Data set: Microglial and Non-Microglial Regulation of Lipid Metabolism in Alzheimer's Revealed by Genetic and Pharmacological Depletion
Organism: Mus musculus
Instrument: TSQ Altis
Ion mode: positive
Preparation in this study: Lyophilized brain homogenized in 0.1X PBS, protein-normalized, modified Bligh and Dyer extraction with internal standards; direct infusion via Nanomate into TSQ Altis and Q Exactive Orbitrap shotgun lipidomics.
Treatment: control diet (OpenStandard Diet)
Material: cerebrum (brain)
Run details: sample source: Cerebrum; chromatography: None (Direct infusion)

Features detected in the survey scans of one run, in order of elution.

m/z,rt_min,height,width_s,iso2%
695.6,0.06,1.4e5,3,-
560.3,0.09,1.8e6,3,-
559.2,0.09,1.8e6,3,-
582.7,0.09,2.7e5,6,-
691.0,0.10,1.6e5,9,-
611.5,0.15,1.6e5,10,-
714.7,0.15,1.2e5,7,-
761.6,0.16,1.6e5,4,-
639.9,0.19,1.5e5,5,-
709.9,0.20,1.3e5,9,-
757.4,0.22,1.3e6,3,-
758.4,0.22,1.2e6,3,-
759.4,0.22,1.0e6,4,-
831.8,0.25,1.1e5,9,-
583.4,0.26,2.4e5,3,-
